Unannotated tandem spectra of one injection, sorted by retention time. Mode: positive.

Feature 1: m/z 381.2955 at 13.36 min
intense (over 25%):
283.2704 321.2777 325.2820 335.3147 336.3378 337.2483 349.3597 363.2580
moderate (5 to 25%):
133.0765 187.0479 188.1842 189.1619 199.0692 205.0928 269.2507 297.2405 305.1720 323.3496 331.6645 338.3242 338.9708 361.3704

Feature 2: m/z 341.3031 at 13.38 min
intense (over 25%):
123.1542 151.1865 249.3143
moderate (5 to 25%):
103.1432 117.1256 149.1744 159.1972 165.1998 173.2178 179.2157 187.2381 193.2224 201.1722 215.2259 229.2584 243.2583 309.3470 323.3571
faint (up to 5%):
107.1165 199.2403 209.2546 298.3404

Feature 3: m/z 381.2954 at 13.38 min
intense (over 25%):
189.1768 283.3143 317.9787 321.3816 325.1479 336.2989 338.3958 345.3391 349.3006
moderate (5 to 25%):
210.1615 211.1991 237.1516 280.2170 305.3818 323.3432 335.3474 337.3848 350.1766 351.2307 363.2896 364.4244 381.3009

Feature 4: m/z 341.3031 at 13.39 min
intense (over 25%):
109.1476 111.1298 123.1546 137.1400 151.1508 249.2935 267.3075
moderate (5 to 25%):
121.1139 131.1576 135.1332 139.1594 165.1708 173.1767 177.1784 179.1732 187.1165 193.1704 201.1648 215.1937 229.2394 265.2840 323.3955

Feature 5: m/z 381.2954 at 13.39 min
intense (over 25%):
283.3285 321.2976 323.3971 325.0518 335.4062 349.0720 372.2548
moderate (5 to 25%):
175.1528 203.1176 254.2850 265.2887 280.2293 303.2565 305.3293 309.2830 319.2546 322.1850 325.8304 347.3273 349.8484 353.3760 363.3386

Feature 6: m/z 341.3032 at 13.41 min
intense (over 25%):
285.3549
moderate (5 to 25%):
109.0985 111.1116 123.1296 137.1171 151.1197 249.2912 267.3105
faint (up to 5%):
103.1050 121.1522 135.1239 139.1522 149.0858 165.1661 167.1610 173.0244 187.1124 191.1186 201.1264 229.2785 309.3141 323.3582

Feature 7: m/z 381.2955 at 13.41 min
intense (over 25%):
269.2691 297.3416 320.8531 323.3471 324.3999 325.2573 335.3760 336.3710 337.3352 349.2245 350.3166 351.2886 363.3784
moderate (5 to 25%):
121.0604 227.2055 251.1490 280.1585 285.2267 338.2736 361.4289 364.3636 377.2913

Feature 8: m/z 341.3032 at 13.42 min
intense (over 25%):
109.1211 111.1417 123.0990 137.1528 151.1229 249.2978
moderate (5 to 25%):
103.1339 121.1194 125.1280 135.0796 159.1877 165.1626 167.1804 179.2098 187.1848 193.1677 201.1385 215.1893 229.2086 243.2632 265.2533 309.3239

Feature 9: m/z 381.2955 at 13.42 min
intense (over 25%):
269.2646 283.3503 291.2228 321.2497 335.3784 336.3895 345.2391 349.3424 363.3049
moderate (5 to 25%):
190.1406 211.2598 227.2371 235.1750 266.2640 267.2309 281.3528 322.1029 325.1260 337.1269 351.3181 371.3452 377.2656

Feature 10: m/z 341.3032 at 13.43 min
intense (over 25%):
109.1413 111.1501 123.1651 137.1543 267.3250
moderate (5 to 25%):
103.0937 125.1315 139.1674 159.1806 165.1533 167.2112 173.1705 177.1814 179.2029 193.1661 201.1614 215.2332 229.2880 243.3003 277.3220
faint (up to 5%):
247.2599 308.6844

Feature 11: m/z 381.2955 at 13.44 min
intense (over 25%):
283.3405 321.3595 335.2559 336.2687 363.4397
moderate (5 to 25%):
166.9808 187.2235 189.2148 210.0766 211.0292 227.2226 255.2100 265.2189 289.1705 305.3239 322.2882 325.2780 331.3458 345.2581 348.8541 355.0317 372.2687

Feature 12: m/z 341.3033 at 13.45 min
intense (over 25%):
109.1442 285.3494
moderate (5 to 25%):
111.1457 123.1263 137.1342 151.1112 249.3073 267.3114
faint (up to 5%):
103.1376 139.1204 149.1672 153.1726 165.1789 173.1884 179.1923 187.1350 201.1360 215.1768 229.2557 247.3006 309.3227 323.3045

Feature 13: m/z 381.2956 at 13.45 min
intense (over 25%):
283.3201 321.3118 363.4437
moderate (5 to 25%):
163.1352 189.1932 223.2067 253.2945 265.2286 266.2859 269.0395 307.1725 322.2638 335.2012 336.3201 338.2206 349.3716 350.2238 353.2150 362.3774 364.8729 371.9512 372.8815

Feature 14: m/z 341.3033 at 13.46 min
intense (over 25%):
285.3484
moderate (5 to 25%):
109.1332 123.1464 137.1384
faint (up to 5%):
103.1087 121.1228 125.1633 135.1636 139.1755 149.1124 151.1416 165.1633 173.1124 187.0935 193.1878 201.1453 215.2157 229.1970 265.2865 285.9896 309.3571 323.3827

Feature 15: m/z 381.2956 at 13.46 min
intense (over 25%):
283.3193 321.2461 335.4000 336.3631 349.2259 363.3073
moderate (5 to 25%):
173.1001 189.1864 210.1458 241.2885 265.1807 269.0867 277.2644 301.3125 305.2964 320.3988 325.2446 337.0507 338.2232 350.0219 354.3057 372.2710

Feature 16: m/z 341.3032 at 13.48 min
intense (over 25%):
267.2776 285.3456
moderate (5 to 25%):
109.1087 123.1414 125.1516 137.1114 151.1473 187.1756 249.2973
faint (up to 5%):
97.1007 103.1178 153.1075 173.1455 179.2092 193.2424 201.1385 215.1754 229.2584 247.2743 265.2809 309.3526 323.3697

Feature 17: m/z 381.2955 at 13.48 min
intense (over 25%):
268.9654 325.3780 335.3831 336.3610 345.3444 349.3497
moderate (5 to 25%):
239.1903 253.2401 255.3015 259.2966 289.3417 309.1229 310.1219 317.2777 320.8007 337.3017 338.2636 340.9507 351.3189 365.4026 367.3287 372.2617

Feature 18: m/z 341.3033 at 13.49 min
intense (over 25%):
267.2924 285.3314
moderate (5 to 25%):
109.0969 111.1262 123.0974 137.1213 151.1387 201.1183 249.3080
faint (up to 5%):
103.1135 125.1223 135.0919 153.1559 159.0357 173.1602 187.0503 215.1553 229.1853 243.2442 265.3256 285.9920 323.3845

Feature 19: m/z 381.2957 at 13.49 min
intense (over 25%):
283.2732 321.2406 325.2444 336.2263 349.1877 363.4292
moderate (5 to 25%):
145.0580 210.1612 235.1172 238.1700 283.9616 291.1263 305.3264 323.4024 335.1235 338.3565 339.2337 345.2746 353.3883 362.2451 365.3155 366.3532

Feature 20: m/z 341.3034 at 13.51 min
intense (over 25%):
123.1431 137.1646 267.3363
moderate (5 to 25%):
117.1375 125.1565 135.1591 139.1673 151.1703 153.1244 165.1918 167.2022 173.0953 187.1587 193.1727 201.1908 229.2851 265.2914 277.2376 323.3652
faint (up to 5%):
113.1243 131.1647 191.2184

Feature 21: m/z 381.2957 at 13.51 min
intense (over 25%):
283.2871 321.3029 325.1107 335.3416 336.3858 363.3506
moderate (5 to 25%):
189.1358 210.0340 213.1353 255.2888 269.2122 293.2019 299.2739 301.3680 305.3772 307.2175 311.2087 338.3765 345.3415 348.6612 349.4077 365.1755

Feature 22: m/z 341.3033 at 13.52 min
intense (over 25%):
109.1432 123.1617 137.1292 267.3326
moderate (5 to 25%):
103.1009 117.1378 121.1543 149.1114 151.1740 159.1407 165.2135 173.2229 179.2055 187.1386 193.2168 201.1517 205.1677 215.1957 243.2463 265.2961 323.3522
faint (up to 5%):
247.3136

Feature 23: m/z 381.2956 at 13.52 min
intense (over 25%):
283.3280 321.2799
moderate (5 to 25%):
213.2423 255.1797 269.1520 307.3741 310.1964 322.3740 335.2864 336.2715 345.4219 349.3767 366.3372
faint (up to 5%):
175.1091 187.1409 227.2507 241.2229 279.3279 301.2747 353.1104 354.1020 364.2349

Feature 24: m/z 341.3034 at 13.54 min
intense (over 25%):
267.3326 285.3474
moderate (5 to 25%):
109.1333 111.1394 123.1313 137.1722 151.1762 187.2068 215.1927 249.2620 309.3279
faint (up to 5%):
135.1423 139.1257 165.1888 173.1288 179.1639 193.1492 201.1519 229.2065 243.2414 285.9749 323.3392

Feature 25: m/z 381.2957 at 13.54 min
intense (over 25%):
321.3419 335.3153 336.3271 345.3560 349.3061 363.3729
moderate (5 to 25%):
161.1963 210.2335 213.0728 269.0108 291.1540 292.6957 325.3088 337.3722 351.2165 353.2299 362.3279 365.2806 372.4349
faint (up to 5%):
166.9620 199.0621 347.2506

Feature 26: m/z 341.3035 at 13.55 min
intense (over 25%):
109.1269 111.1503 123.1333 151.1481 267.3270 309.3452
moderate (5 to 25%):
103.1166 149.1784 167.1794 173.1865 177.1466 179.2327 187.1369 191.1960 193.1636 201.1944 207.2346 229.2076 243.1164 277.3398 295.2456 323.3420

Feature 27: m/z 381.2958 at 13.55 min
intense (over 25%):
321.3333 335.3316 336.3919 345.3962 349.3258 363.4388
moderate (5 to 25%):
189.2314 210.1574 269.2001 272.2349 279.0900 291.3139 293.3335 301.3206 305.3453 309.8306 311.2256 323.3718 325.2943 348.7194 353.1876 372.8222

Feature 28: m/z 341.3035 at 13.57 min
intense (over 25%):
109.1143 267.2754 285.3283
moderate (5 to 25%):
111.1375 123.1335 137.1049 151.1385 249.2953 309.3041 323.3150
faint (up to 5%):
125.1382 139.0149 149.1380 153.1285 165.1650 173.1322 187.0840 193.2140 201.2039 215.1429 229.2406 243.2800

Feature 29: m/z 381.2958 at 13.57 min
intense (over 25%):
283.3542 321.2640 335.3208 336.2753 349.4088 363.2782
moderate (5 to 25%):
163.2081 167.0163 189.1920 210.0733 227.1552 231.0650 264.3033 280.2512 291.0930 305.3717 325.2852 337.0645 339.4152 350.8526 353.2147 364.1566

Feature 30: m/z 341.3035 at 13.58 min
intense (over 25%):
109.1457 285.3242
moderate (5 to 25%):
111.1293 123.1434 137.1531 151.1355 249.3026 267.2968 309.3015
faint (up to 5%):
103.1405 135.1576 153.1666 165.1384 173.1866 187.2189 193.1505 201.1676 215.2411 229.2354 265.2964 277.2530 323.3631

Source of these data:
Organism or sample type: Homo sapiens
Acquired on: LTQ Orbitrap Velos (Thermo Scientific)
Study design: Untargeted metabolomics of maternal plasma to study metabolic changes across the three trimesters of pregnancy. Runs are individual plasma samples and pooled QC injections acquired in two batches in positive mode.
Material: maternal plasma
Dataset: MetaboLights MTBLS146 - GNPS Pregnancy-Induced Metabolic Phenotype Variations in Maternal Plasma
